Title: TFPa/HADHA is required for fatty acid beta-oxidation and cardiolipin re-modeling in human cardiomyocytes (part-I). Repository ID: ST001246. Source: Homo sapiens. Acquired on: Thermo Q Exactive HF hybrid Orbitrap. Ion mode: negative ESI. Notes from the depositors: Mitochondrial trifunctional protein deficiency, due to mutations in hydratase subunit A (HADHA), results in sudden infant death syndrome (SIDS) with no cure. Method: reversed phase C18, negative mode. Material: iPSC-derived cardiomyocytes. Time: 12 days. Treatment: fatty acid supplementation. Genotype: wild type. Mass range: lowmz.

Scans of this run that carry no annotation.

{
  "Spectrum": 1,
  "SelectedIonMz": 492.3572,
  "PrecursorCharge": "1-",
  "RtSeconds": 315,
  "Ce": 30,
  "ms2": [[220.6816, 1.00], [351.4081, 0.60]]
}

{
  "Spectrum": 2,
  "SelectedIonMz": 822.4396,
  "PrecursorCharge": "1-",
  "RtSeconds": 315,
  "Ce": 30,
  "ms2": [[822.4387, 1.00], [78.9577, 0.68], [196.8942, 0.56], [375.2305, 0.49], [179.8914, 0.45], [762.3943, 0.45], [303.2333, 0.43], [239.2378, 0.43], [502.2038, 0.42], [141.9592, 0.28], [804.4286, 0.25], [99.9247, 0.21], [460.1673, 0.14], [115.9195, 0.13], [114.9483, 0.12], [483.1268, 0.11], [180.8999, 0.11], [178.8837, 0.11]]
}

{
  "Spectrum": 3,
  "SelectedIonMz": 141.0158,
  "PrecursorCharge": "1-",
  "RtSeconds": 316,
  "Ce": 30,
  "ms2": [[141.0193, 1.00], [120.5633, 0.24], [120.3698, 0.23], [85.5360, 0.23], [82.1561, 0.22]]
}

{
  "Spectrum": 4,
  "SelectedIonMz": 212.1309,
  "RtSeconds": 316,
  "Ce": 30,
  "ms2": [[148.1122, 1.00], [146.0965, 0.47], [92.0493, 0.31], [141.0005, 0.31], [136.0426, 0.21], [156.0115, 0.20], [134.0269, 0.07]]
}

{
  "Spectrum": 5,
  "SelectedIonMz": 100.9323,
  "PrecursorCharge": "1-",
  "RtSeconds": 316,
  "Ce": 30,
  "ms2": [[100.9323, 1.00], [99.9246, 0.67], [100.9531, 0.01]]
}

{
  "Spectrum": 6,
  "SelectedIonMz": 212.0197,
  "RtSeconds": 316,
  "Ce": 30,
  "ms2": [[148.1122, 1.00], [146.0966, 0.45], [141.0005, 0.30], [92.0493, 0.29], [156.0114, 0.21], [136.0425, 0.21], [134.0268, 0.06]]
}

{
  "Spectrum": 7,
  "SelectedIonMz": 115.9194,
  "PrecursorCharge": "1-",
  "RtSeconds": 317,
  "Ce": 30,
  "ms2": [[115.9197, 1.00], [89.0135, 0.22], [99.9247, 0.17]]
}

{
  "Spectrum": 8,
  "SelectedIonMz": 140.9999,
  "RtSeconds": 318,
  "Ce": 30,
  "ms2": [[105.5761, 1.00], [130.2323, 0.92]]
}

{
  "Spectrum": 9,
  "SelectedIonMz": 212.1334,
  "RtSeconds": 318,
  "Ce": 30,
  "ms2": [[148.1121, 1.00], [146.0964, 0.46], [141.0005, 0.32], [92.0493, 0.30], [156.0115, 0.25], [136.0427, 0.21], [134.0277, 0.08]]
}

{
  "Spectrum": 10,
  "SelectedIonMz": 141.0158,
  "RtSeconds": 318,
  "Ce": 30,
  "ms2": [[141.0195, 1.00], [117.9568, 0.20], [99.0353, 0.20], [135.0304, 0.19], [135.9638, 0.19], [83.9536, 0.18], [83.1033, 0.18], [109.9308, 0.18], [76.9669, 0.18], [135.1343, 0.18], [87.9292, 0.18], [72.0915, 0.18], [76.9145, 0.17], [89.9350, 0.17], [73.0581, 0.17], [119.0539, 0.16], [102.1411, 0.16], [84.9016, 0.15]]
}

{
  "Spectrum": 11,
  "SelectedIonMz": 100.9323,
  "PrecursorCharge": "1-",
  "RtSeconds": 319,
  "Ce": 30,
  "ms2": [[100.9323, 1.00], [87.9484, 0.01]]
}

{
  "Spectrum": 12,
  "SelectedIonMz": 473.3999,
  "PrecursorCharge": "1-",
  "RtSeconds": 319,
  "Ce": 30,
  "ms2": [[473.4001, 1.00], [267.2695, 0.02]]
}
